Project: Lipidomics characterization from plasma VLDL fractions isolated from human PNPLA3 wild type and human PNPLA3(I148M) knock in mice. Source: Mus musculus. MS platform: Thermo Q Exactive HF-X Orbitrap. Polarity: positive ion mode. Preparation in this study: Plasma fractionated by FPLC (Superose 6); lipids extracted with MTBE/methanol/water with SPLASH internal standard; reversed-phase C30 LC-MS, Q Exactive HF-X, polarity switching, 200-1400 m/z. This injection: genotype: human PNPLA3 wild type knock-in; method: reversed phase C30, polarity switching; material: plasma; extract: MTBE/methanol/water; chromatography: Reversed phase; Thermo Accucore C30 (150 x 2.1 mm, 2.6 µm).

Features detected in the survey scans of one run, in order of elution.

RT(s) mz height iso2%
851 409.3121 1.7e5 -
851 241.1295 1.7e5 -
851 254.1611 1.7e5 -
852 281.1221 1.8e5 -
852 214.1801 1.6e5 -
852 323.2189 1.6e5 -
852 293.2698 1.4e5 -
852 295.2130 1.4e5 -
852 302.3050 1.4e5 -
853 722.5890 3.3e5 -
853 310.2352 3.1e5 -
853 374.3030 2.5e5 -
853 679.6355 2.1e5 -
853 309.2280 1.6e5 -
854 739.5731 4.9e5 -
854 477.4782 2.8e5 -
854 214.1299 2.5e5 -
854 266.1474 1.8e5 -
854 237.0961 2.2e5 -
854 265.2387 1.9e5 -
854 542.4266 1.5e5 -
854 432.2805 1.5e5 -
854 815.7178 1.5e5 -
854 276.1067 1.5e5 -
855 783.6365 7.5e5 -
855 679.5755 7.0e5 -
855 751.6331 2.7e5 -
855 210.1603 1.5e5 -
855 541.4513 1.4e5 -
855 283.1874 1.4e5 -
856 705.6390 4.2e5 -
856 294.1549 1.8e5 -
856 562.5196 1.7e5 -
856 584.5002 1.6e5 -
856 814.5372 1.6e5 -
856 211.1806 1.5e5 -
857 634.5410 4.9e5 -
857 255.1815 2.6e5 -
857 274.2016 1.5e5 -
857 281.1599 1.4e5 -
858 262.1131 1.8e5 -
858 255.2179 1.7e5 -
858 255.0750 1.6e5 -
858 798.7205 1.6e5 -
858 226.0992 1.4e5 -
859 369.3478 1.4e5 -
860 283.2246 1.8e5 -
860 313.1981 1.8e5 -
860 381.1494 1.8e5 -
860 535.5022 1.7e5 -
861 367.1705 1.5e5 -
861 537.3954 2.6e5 -
861 323.1454 2.6e5 -
861 672.5261 2.5e5 -
861 740.5781 2.4e5 -
861 769.7165 2.4e5 -
861 532.4400 2.2e5 -
861 810.1649 2.2e5 -
861 430.3642 1.6e5 -
861 249.1459 1.6e5 -
861 255.1451 1.5e5 -
862 730.6634 3.7e5 -
862 224.8285 3.1e5 -
862 808.0786 2.5e5 -
862 894.5526 2.3e5 -
862 550.5395 1.4e5 -
863 900.5704 4.1e5 -
863 829.5736 2.9e5 -
863 770.6056 2.5e5 -
863 796.5843 2.1e5 -
863 214.0498 1.8e5 -
863 577.5669 1.8e5 -
863 876.7602 1.8e5 -
863 345.1881 1.7e5 -
864 821.5907 7.9e5 -
864 202.9025 7.1e5 -
864 757.6218 7.0e5 22
864 848.5571 3.6e5 -
864 854.6384 3.4e5 -
864 906.6067 2.6e5 -
864 208.0394 2.6e5 -
864 968.5581 2.3e5 -
864 482.8068 2.1e5 -
864 420.3319 2.0e5 -
864 513.4196 1.7e5 -
864 557.4461 1.6e5 -
864 246.1206 1.5e5 -
865 424.7771 5.9e5 -
865 833.0858 5.2e5 -
865 265.0034 2.4e5 -
865 437.3607 2.1e5 -
865 219.1450 1.9e5 -
865 409.2548 1.7e5 -
865 747.6628 1.7e5 -
865 393.3331 1.5e5 -
865 338.2172 1.4e5 -
866 785.6885 2.6e5 -
866 230.2479 2.5e5 -
866 726.6907 2.2e5 -
866 279.1814 2.0e5 -
